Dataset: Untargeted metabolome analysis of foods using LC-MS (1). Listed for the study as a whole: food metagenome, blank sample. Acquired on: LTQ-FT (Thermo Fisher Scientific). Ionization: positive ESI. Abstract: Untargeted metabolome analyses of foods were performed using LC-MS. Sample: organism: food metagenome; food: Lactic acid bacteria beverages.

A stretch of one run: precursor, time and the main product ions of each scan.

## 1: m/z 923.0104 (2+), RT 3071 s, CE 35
Mz: [550.1895, 704.8901, 742.3969, 803.2718, 807.6598, 864.3841, 1042.5942, 1295.3695, 1404.6917, 1615.0868, 1797.2755, 1816.2990, 1838.0416, 1842.0819]
h: [21, 39, 10, 11, 23, 100, 21, 15, 45, 22, 100, 14, 14, 11]

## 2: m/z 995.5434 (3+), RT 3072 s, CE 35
Mz: [743.5673, 849.9683, 893.2841, 960.4475, 1166.5144, 1246.7056, 1928.3666, 1930.0754, 1946.5492, 1949.9110, 1959.3168, 1976.4032, 1996.2086, 1998.7745]
h: [21, 18, 21, 19, 22, 26, 74, 53, 100, 85, 80, 15, 57, 23]

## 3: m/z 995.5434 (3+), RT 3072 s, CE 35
Mz: [653.4584, 843.1466, 960.6370, 1032.6660, 1114.2456, 1166.9558, 1247.7850, 1300.6362, 1301.6005, 1970.0208, 1978.8348, 1984.3606, 1990.1575, 1996.4143]
h: [66, 68, 100, 51, 51, 82, 19, 61, 22, 23, 30, 27, 31, 19]

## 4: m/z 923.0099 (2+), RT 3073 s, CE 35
Mz: [550.2436, 607.2842, 705.0394, 742.5311, 803.2460, 807.8904, 864.4290, 1042.6716, 1103.7725, 1178.9011, 1238.7469, 1295.7606, 1404.8091, 1614.8928]
h: [22, 9, 20, 8, 31, 34, 100, 14, 10, 11, 14, 17, 44, 36]

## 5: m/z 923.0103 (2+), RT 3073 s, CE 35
Mz: [550.2233, 807.8143, 864.4743, 870.1145, 889.3694, 1042.6910, 1103.5183, 1178.4487, 1295.9320, 1404.8813, 1614.8400, 1800.1722, 1818.5157, 1829.6075]
h: [15, 29, 100, 15, 13, 34, 19, 20, 35, 32, 47, 23, 26, 23]

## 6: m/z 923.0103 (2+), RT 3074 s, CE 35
Mz: [705.3464, 742.4744, 803.3015, 808.1673, 864.7339, 1042.6588, 1043.5940, 1103.6337, 1295.7744, 1296.7909, 1404.7545, 1405.8749, 1614.9041, 1615.9135]
h: [30, 8, 23, 49, 100, 9, 8, 8, 8, 10, 20, 20, 15, 21]

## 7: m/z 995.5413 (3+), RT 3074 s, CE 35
Mz: [653.4058, 843.2618, 960.8149, 1114.2961, 1300.7831, 1301.6981, 1874.5775, 1878.3715, 1925.0427, 1950.1355, 1952.2767, 1958.7589, 1965.7372, 1977.1940]
h: [34, 35, 42, 29, 30, 20, 31, 70, 23, 85, 99, 100, 44, 21]

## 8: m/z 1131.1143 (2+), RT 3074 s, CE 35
Mz: [1459.4000, 1460.3445, 1524.7750, 1525.5844, 1832.8112, 1898.4182, 1908.0985, 1957.3933, 1968.0798, 1988.7220, 1989.6023, 1996.9490, 1997.9260, 1999.4557]
h: [100, 18, 74, 63, 29, 79, 76, 24, 18, 17, 26, 21, 76, 20]

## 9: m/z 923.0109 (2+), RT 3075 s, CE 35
Mz: [437.1145, 550.1773, 705.4200, 803.3299, 808.3505, 864.8474, 1042.6710, 1043.5811, 1179.6792, 1296.8827, 1404.7301, 1405.7872, 1614.9093, 1615.8309]
h: [9, 9, 28, 27, 44, 100, 8, 10, 7, 19, 15, 35, 8, 32]

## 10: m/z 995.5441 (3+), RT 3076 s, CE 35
Mz: [653.3515, 843.1368, 960.7545, 1032.6226, 1114.3672, 1167.3168, 1300.7611, 1959.3782, 1973.4008, 1983.0909, 1985.5900, 1987.2098, 1993.0245, 1998.0769]
h: [59, 53, 100, 32, 35, 35, 32, 46, 67, 32, 31, 28, 35, 73]

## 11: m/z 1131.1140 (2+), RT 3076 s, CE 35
Mz: [1451.6473, 1459.1289, 1459.9392, 1525.0054, 1525.8995, 1869.9010, 1895.2128, 1896.8683, 1912.9675, 1933.5466, 1935.5287, 1943.4363, 1960.5857, 1977.3112]
h: [28, 52, 87, 100, 24, 27, 35, 47, 29, 39, 57, 41, 24, 28]

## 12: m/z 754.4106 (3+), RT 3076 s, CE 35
Mz: [968.6790, 1900.4109, 1907.0817, 1933.1936, 1935.7672, 1948.3381, 1955.1796, 1958.3219, 1962.7321, 1968.7122, 1975.7943, 1977.2616, 1983.6710, 1992.4490]
h: [38, 14, 38, 11, 30, 13, 100, 13, 27, 30, 8, 10, 14, 25]

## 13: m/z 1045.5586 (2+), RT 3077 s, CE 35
Mz: [743.4886, 899.9996, 900.6433, 943.6060, 1203.8036, 1347.7655, 1348.6202, 1671.0808, 1953.9833, 1975.3868, 1982.4486, 1984.8040, 1996.7406, 1997.7152]
h: [42, 52, 32, 35, 25, 90, 50, 28, 64, 41, 100, 38, 76, 63]

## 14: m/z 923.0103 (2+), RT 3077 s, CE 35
Mz: [437.0955, 550.2611, 705.3133, 742.4431, 803.4264, 808.3279, 864.9047, 1043.6711, 1104.5204, 1179.7452, 1296.8016, 1404.7926, 1405.8718, 1615.9417]
h: [6, 11, 17, 8, 16, 43, 100, 7, 8, 7, 12, 12, 29, 33]

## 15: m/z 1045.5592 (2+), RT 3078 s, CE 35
Mz: [743.4979, 891.2454, 943.6483, 1347.7157, 1348.8427, 1431.7900, 1840.3206, 1876.2906, 1909.5863, 1935.8430, 1951.9530, 1967.8873, 1972.9812, 1996.4944]
h: [17, 15, 21, 52, 15, 16, 22, 40, 36, 14, 12, 19, 100, 22]

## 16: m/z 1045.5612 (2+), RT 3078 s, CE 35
Mz: [743.4763, 900.0957, 943.6075, 1347.6398, 1431.7161, 1670.9498, 1908.4840, 1934.3992, 1964.4745, 1972.6589, 1976.0297, 1982.0491, 1986.7198, 1999.3085]
h: [37, 22, 22, 49, 26, 17, 22, 43, 32, 19, 17, 18, 47, 100]

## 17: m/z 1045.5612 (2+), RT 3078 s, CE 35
Mz: [900.7344, 943.7163, 1940.5045, 1942.5953, 1960.0154, 1970.3649, 1982.9110, 1984.2809, 1988.4490, 1990.9104, 1993.3679, 1994.2942, 1996.8461, 1998.3441]
h: [13, 13, 13, 64, 61, 35, 30, 26, 25, 19, 30, 15, 100, 17]

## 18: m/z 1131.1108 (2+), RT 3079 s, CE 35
Mz: [1936.3514, 1937.5426, 1949.9537, 1954.6083, 1959.5765, 1977.3107, 1979.0734, 1979.8035, 1982.2467, 1983.2688, 1985.2048, 1987.2264, 1989.2833, 1992.5009]
h: [16, 100, 13, 15, 30, 28, 17, 46, 92, 24, 15, 21, 12, 21]

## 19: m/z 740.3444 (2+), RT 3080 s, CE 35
Mz: [263.3418, 476.1996, 504.0734, 588.3686, 628.5314, 714.5696, 731.5325, 751.6160, 879.5496, 892.4517, 976.6081, 1004.5883, 1088.5741, 1217.4769]
h: [8, 3, 15, 14, 6, 3, 3, 3, 3, 33, 50, 3, 5, 100]

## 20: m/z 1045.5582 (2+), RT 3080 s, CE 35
Mz: [743.3767, 1431.8003, 1846.4545, 1877.6902, 1911.7540, 1944.5128, 1978.9025, 1982.3348, 1988.5638, 1993.4567, 1994.5739, 1997.3612, 1998.4641, 1999.1423]
h: [8, 6, 8, 7, 18, 8, 100, 7, 88, 7, 20, 9, 25, 9]

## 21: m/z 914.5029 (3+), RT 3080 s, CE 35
Mz: [653.4861, 842.9998, 1032.7773, 1057.5642, 1794.6803, 1916.6547, 1931.1818, 1945.6296, 1957.0126, 1961.5175, 1973.5282, 1978.5094, 1990.2948, 1994.1774]
h: [19, 19, 22, 24, 26, 34, 27, 21, 24, 27, 52, 31, 67, 100]

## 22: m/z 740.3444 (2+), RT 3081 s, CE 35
Mz: [263.0974, 357.0799, 392.3029, 504.1368, 588.2749, 588.9909, 714.6938, 892.3492, 893.5494, 976.4751, 977.5962, 1088.4991, 1217.5009, 1218.6063]
h: [29, 5, 3, 25, 25, 4, 4, 23, 6, 58, 16, 18, 100, 47]

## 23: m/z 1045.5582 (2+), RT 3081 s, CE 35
Mz: [743.4216, 900.1816, 943.6654, 1347.7091, 1348.7043, 1431.7329, 1670.9055, 1959.1145, 1988.8497, 1989.7283, 1993.1019, 1993.8414, 1996.5702, 1998.1752]
h: [11, 10, 7, 20, 12, 9, 9, 7, 12, 45, 100, 41, 15, 6]

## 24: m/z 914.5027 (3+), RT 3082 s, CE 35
Mz: [653.3755, 842.9420, 864.8738, 1045.0769, 1057.7494, 1946.4646, 1952.6168, 1957.2889, 1965.6193, 1966.8512, 1970.0304, 1972.2415, 1980.7249, 1993.6803]
h: [37, 38, 49, 26, 37, 85, 100, 27, 70, 41, 63, 34, 38, 27]

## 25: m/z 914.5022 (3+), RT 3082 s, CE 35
Mz: [653.4251, 1057.6411, 1882.0900, 1902.9441, 1956.1932, 1960.5222, 1973.2838, 1981.2994, 1982.1586, 1983.0095, 1990.5182, 1992.0673, 1993.3534, 1996.4476]
h: [12, 14, 11, 30, 49, 11, 11, 16, 16, 11, 100, 42, 32, 13]

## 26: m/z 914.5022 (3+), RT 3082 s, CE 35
Mz: [653.3866, 843.6023, 865.1308, 1032.6523, 1045.6338, 1057.5867, 1058.6018, 1903.1903, 1926.3632, 1929.9205, 1961.8370, 1974.5178, 1983.8191, 1988.0350]
h: [58, 60, 92, 50, 79, 58, 37, 100, 35, 52, 76, 66, 58, 49]

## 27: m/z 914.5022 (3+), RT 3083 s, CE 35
Mz: [1935.5182, 1944.6007, 1948.6635, 1952.7682, 1957.7751, 1970.4581, 1971.3842, 1976.7438, 1981.9159, 1985.3995, 1988.3676, 1991.3479, 1992.9559, 1998.2629]
h: [19, 17, 37, 15, 15, 33, 100, 23, 13, 25, 60, 24, 24, 23]

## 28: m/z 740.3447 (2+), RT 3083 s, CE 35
Mz: [238.8687, 263.2502, 357.2019, 504.0994, 568.3582, 588.2542, 726.1415, 879.5533, 892.3555, 892.9788, 976.6230, 1088.6122, 1217.6493, 1323.2953]
h: [3, 11, 8, 14, 4, 12, 5, 7, 23, 5, 39, 14, 100, 6]

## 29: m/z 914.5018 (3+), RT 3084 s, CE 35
Mz: [653.4998, 842.9227, 864.7277, 1032.6531, 1045.0059, 1057.6218, 1901.7252, 1911.9598, 1933.2726, 1941.4464, 1975.3293, 1978.8757, 1994.9850, 1998.6486]
h: [72, 72, 44, 59, 75, 61, 37, 100, 23, 49, 35, 26, 32, 54]

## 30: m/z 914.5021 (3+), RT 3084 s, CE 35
Mz: [653.3915, 843.1763, 864.9393, 1032.5714, 1045.0756, 1057.6395, 1874.1135, 1908.0421, 1942.8947, 1959.9489, 1976.3529, 1978.1229, 1995.9340, 1997.8778]
h: [93, 76, 75, 53, 89, 90, 52, 34, 100, 62, 37, 33, 25, 33]

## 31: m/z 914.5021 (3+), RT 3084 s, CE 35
Mz: [1903.4529, 1914.1849, 1925.8512, 1931.7726, 1938.4579, 1940.0939, 1950.2684, 1953.5231, 1956.8146, 1970.8373, 1977.7836, 1978.5936, 1985.8362, 1997.5194]
h: [37, 64, 66, 99, 100, 38, 47, 54, 36, 78, 45, 63, 55, 56]

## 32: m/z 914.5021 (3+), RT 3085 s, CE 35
Mz: [653.3643, 654.5088, 843.1880, 865.0821, 970.6733, 1032.6445, 1033.6285, 1045.2787, 1057.5818, 1058.6361, 1134.7522, 1937.7626, 1956.6049, 1964.2878]
h: [84, 19, 85, 64, 37, 44, 21, 100, 71, 30, 22, 23, 20, 44]

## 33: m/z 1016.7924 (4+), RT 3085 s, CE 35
Mz: [1820.6091, 1896.4011, 1903.9084, 1911.9143, 1938.7023, 1955.0505, 1957.4022, 1973.4440, 1974.4481, 1980.6561, 1984.2429, 1985.2249, 1994.1005, 1998.5719]
h: [13, 11, 24, 48, 11, 30, 96, 34, 12, 100, 43, 43, 11, 20]

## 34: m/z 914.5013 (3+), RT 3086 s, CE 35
Mz: [653.3820, 843.1859, 864.9099, 970.6872, 1032.6411, 1045.1642, 1057.5287, 1845.2708, 1941.0631, 1946.0106, 1969.2037, 1972.2772, 1985.4215, 1989.2493]
h: [31, 27, 22, 17, 17, 33, 22, 17, 37, 19, 29, 100, 16, 16]

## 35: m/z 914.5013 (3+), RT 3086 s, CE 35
Mz: [1820.6437, 1871.0282, 1918.8290, 1943.8563, 1954.8523, 1965.0144, 1973.4081, 1980.8381, 1985.5646, 1986.9061, 1988.2904, 1990.7030, 1993.0593, 1995.6581]
h: [20, 23, 40, 32, 32, 20, 16, 24, 100, 24, 27, 18, 29, 35]

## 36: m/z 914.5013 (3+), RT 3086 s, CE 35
Mz: [653.4018, 843.1895, 864.9802, 970.8509, 1032.6411, 1033.6506, 1045.2609, 1057.5671, 1058.6573, 1134.8018, 1924.4308, 1963.3309, 1970.8547, 1972.6942]
h: [81, 95, 50, 28, 47, 18, 100, 73, 22, 19, 24, 40, 33, 32]

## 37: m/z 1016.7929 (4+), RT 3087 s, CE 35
Mz: [1916.5836, 1923.6381, 1929.3373, 1948.8163, 1950.0828, 1958.9037, 1961.9436, 1970.8314, 1974.1075, 1975.2919, 1976.7996, 1982.1920, 1986.3231, 1994.9042]
h: [33, 51, 42, 35, 33, 49, 39, 100, 91, 44, 37, 76, 37, 93]

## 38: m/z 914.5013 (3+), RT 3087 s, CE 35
Mz: [653.3348, 654.4978, 843.2999, 843.9850, 865.4495, 1032.7231, 1045.3347, 1045.9539, 1058.5894, 1937.5018, 1974.4686, 1980.2126, 1981.2906, 1985.2660]
h: [40, 33, 37, 34, 80, 28, 37, 68, 30, 38, 64, 31, 29, 100]

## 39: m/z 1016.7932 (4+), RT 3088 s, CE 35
Mz: [1879.8562, 1910.9875, 1912.2338, 1917.6194, 1958.1243, 1959.4723, 1966.6184, 1980.1517, 1986.4730, 1987.3529, 1995.2037, 1996.2874, 1998.2322, 1999.7689]
h: [22, 13, 29, 73, 14, 11, 16, 10, 39, 18, 10, 18, 100, 42]

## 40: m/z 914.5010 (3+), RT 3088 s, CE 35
Mz: [653.3677, 654.4990, 843.2700, 844.0710, 865.3686, 971.0967, 1032.6494, 1045.6526, 1057.6987, 1058.6100, 1925.3473, 1982.8859, 1984.3346, 1999.7552]
h: [56, 35, 66, 27, 100, 30, 37, 89, 61, 50, 51, 74, 42, 30]

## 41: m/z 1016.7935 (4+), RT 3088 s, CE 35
Mz: [979.8730, 1937.8231, 1941.8375, 1947.9664, 1949.5673, 1960.1506, 1964.6589, 1974.7404, 1975.6034, 1978.6814, 1980.1863, 1986.5422, 1987.2550, 1994.6310]
h: [12, 9, 100, 20, 12, 9, 12, 58, 44, 17, 11, 15, 16, 11]

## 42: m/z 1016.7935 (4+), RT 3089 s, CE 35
Mz: [1830.6521, 1848.0790, 1951.8044, 1956.2430, 1969.0104, 1970.3458, 1973.6686, 1974.6306, 1976.8285, 1979.6882, 1984.4579, 1990.8650, 1995.8948, 1998.8158]
h: [25, 40, 11, 13, 16, 21, 87, 10, 10, 18, 27, 13, 100, 16]

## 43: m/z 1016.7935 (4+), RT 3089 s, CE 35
Mz: [970.5624, 1003.7136, 1846.6029, 1878.8303, 1909.4293, 1941.4508, 1947.6272, 1959.2723, 1971.8300, 1973.1110, 1982.3474, 1987.1700, 1990.9452, 1999.5028]
h: [31, 31, 34, 29, 39, 31, 25, 32, 44, 30, 27, 100, 44, 25]

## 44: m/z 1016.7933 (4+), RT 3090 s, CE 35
Mz: [1770.9122, 1882.0822, 1906.5284, 1951.4359, 1953.7780, 1961.3964, 1970.0833, 1978.7297, 1983.1199, 1986.5784, 1989.1681, 1992.4192, 1997.4792, 1998.9550]
h: [13, 27, 16, 53, 39, 24, 29, 76, 13, 12, 90, 100, 31, 13]

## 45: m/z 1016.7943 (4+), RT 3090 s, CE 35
Mz: [1816.4498, 1877.3162, 1923.3290, 1949.3287, 1950.8748, 1956.6163, 1968.5507, 1974.2234, 1980.7429, 1984.1112, 1987.5001, 1989.7087, 1993.4415, 1999.8138]
h: [37, 19, 59, 17, 23, 21, 18, 36, 14, 79, 100, 21, 18, 11]

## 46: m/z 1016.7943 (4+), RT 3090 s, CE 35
Mz: [979.7607, 988.7877, 1889.1008, 1898.3939, 1917.7167, 1945.8757, 1959.0935, 1973.8977, 1974.6779, 1976.8082, 1993.9196, 1996.2625, 1997.1960, 1999.1986]
h: [24, 23, 15, 100, 17, 89, 15, 9, 9, 9, 41, 24, 35, 11]

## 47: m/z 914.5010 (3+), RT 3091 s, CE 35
Mz: [653.3412, 843.3808, 865.2518, 1045.3933, 1046.1417, 1057.5439, 1058.6764, 1134.7119, 1926.8866, 1967.2566, 1976.3553, 1979.8326, 1986.2792, 1991.9880]
h: [51, 63, 66, 57, 39, 33, 41, 31, 35, 32, 99, 100, 38, 59]

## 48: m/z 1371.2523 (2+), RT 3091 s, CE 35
Mz: [1929.4298, 1941.7762, 1948.2372, 1952.2877, 1954.8265, 1957.2084, 1959.1193, 1960.6976, 1970.6136, 1971.7448, 1973.0892, 1985.9181, 1994.6608, 1999.3773]
h: [17, 21, 17, 83, 41, 51, 42, 39, 100, 26, 33, 34, 19, 38]

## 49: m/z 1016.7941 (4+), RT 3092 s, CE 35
Mz: [1831.8121, 1884.9337, 1909.3611, 1913.1868, 1933.0701, 1937.8163, 1944.7727, 1951.3372, 1956.2654, 1957.1178, 1964.5232, 1971.8312, 1987.0618, 1991.3796]
h: [47, 64, 80, 48, 21, 29, 32, 31, 55, 17, 100, 40, 16, 23]

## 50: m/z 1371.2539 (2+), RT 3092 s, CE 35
Mz: [1839.3088, 1883.2902, 1930.7760, 1948.3879, 1950.2169, 1964.8005, 1967.5709, 1974.6124, 1975.6342, 1978.9003, 1980.0070, 1980.7548, 1989.5100, 1991.2494]
h: [18, 10, 10, 18, 12, 99, 35, 25, 62, 18, 10, 36, 100, 11]

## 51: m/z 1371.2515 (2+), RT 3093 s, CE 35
Mz: [1057.6758, 1684.8729, 1878.1326, 1955.0823, 1960.7131, 1966.4572, 1970.2463, 1971.1825, 1973.9592, 1976.1915, 1983.7438, 1989.9877, 1992.6350, 1994.3396]
h: [17, 24, 31, 21, 89, 17, 15, 28, 47, 19, 100, 30, 18, 35]

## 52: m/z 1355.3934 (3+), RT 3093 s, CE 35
Mz: [1504.3082, 1811.5233, 1918.0310, 1920.8090, 1930.6417, 1942.3129, 1962.0280, 1963.6239, 1968.7777, 1974.4017, 1985.9806, 1993.7606, 1994.6608, 1996.8669]
h: [56, 22, 79, 23, 22, 27, 31, 32, 23, 28, 26, 31, 100, 23]

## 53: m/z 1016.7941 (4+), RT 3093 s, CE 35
Mz: [970.5259, 979.8137, 1942.8202, 1946.1852, 1964.2151, 1969.1903, 1971.2839, 1976.5510, 1986.8427, 1991.7076, 1992.4220, 1994.1135, 1995.1135, 1999.1985]
h: [28, 66, 29, 30, 45, 53, 87, 29, 47, 24, 100, 29, 43, 46]

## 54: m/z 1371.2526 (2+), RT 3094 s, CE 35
Mz: [1927.8146, 1938.4783, 1944.3196, 1949.3483, 1955.2894, 1960.6381, 1962.6941, 1973.9808, 1977.8949, 1980.0696, 1987.3688, 1989.6180, 1995.1770, 1998.2162]
h: [83, 40, 38, 30, 49, 55, 27, 59, 100, 84, 47, 40, 37, 92]

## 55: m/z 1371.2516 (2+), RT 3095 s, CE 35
Mz: [1897.6906, 1915.2819, 1928.8405, 1941.4896, 1969.2346, 1970.4171, 1975.5363, 1981.1068, 1989.5969, 1992.3254, 1993.9047, 1997.4817, 1999.0258, 1999.8972]
h: [13, 16, 98, 100, 9, 11, 18, 12, 37, 33, 11, 30, 12, 12]

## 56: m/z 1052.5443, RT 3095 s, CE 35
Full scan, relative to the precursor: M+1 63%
Mz: [425.3533, 471.2188, 491.2799, 542.4578, 562.2721, 570.4160, 643.3851, 735.4849, 788.4073, 806.4977, 859.3298, 869.4438, 887.4575, 1034.5577]
h: [2, 4, 16, 3, 5, 8, 2, 100, 10, 24, 2, 3, 52, 4]

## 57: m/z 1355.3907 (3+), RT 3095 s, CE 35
Mz: [1853.7745, 1878.1672, 1898.5623, 1931.0023, 1953.7078, 1959.3942, 1965.5641, 1968.9753, 1974.4703, 1977.9943, 1981.2009, 1993.0154, 1995.1942, 1997.1432]
h: [22, 100, 13, 46, 92, 18, 15, 41, 17, 89, 17, 34, 29, 71]

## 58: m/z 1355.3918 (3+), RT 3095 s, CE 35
Mz: [1057.5519, 1378.9752, 1504.6775, 1857.2424, 1947.3463, 1973.6023, 1974.4279, 1976.5089, 1980.2860, 1982.0839, 1983.1176, 1991.8318, 1993.7728, 1999.2390]
h: [21, 21, 58, 26, 30, 49, 19, 32, 17, 100, 22, 42, 33, 87]

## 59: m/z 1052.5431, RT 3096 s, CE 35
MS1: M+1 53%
Mz: [326.2015, 471.2424, 491.2624, 542.3262, 562.3448, 570.2916, 641.3976, 735.4967, 788.5034, 806.5189, 859.5596, 869.5170, 887.5254, 1034.6213]
h: [3, 5, 16, 2, 4, 11, 3, 100, 9, 33, 2, 3, 52, 4]

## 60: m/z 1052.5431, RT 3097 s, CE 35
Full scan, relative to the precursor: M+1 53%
Mz: [491.3085, 492.3245, 562.4633, 570.3131, 571.3629, 735.4288, 736.4296, 788.4442, 789.4933, 806.4260, 807.4546, 887.4128, 888.5215, 1034.5220]
h: [21, 7, 7, 9, 3, 100, 43, 13, 4, 30, 12, 47, 34, 4]
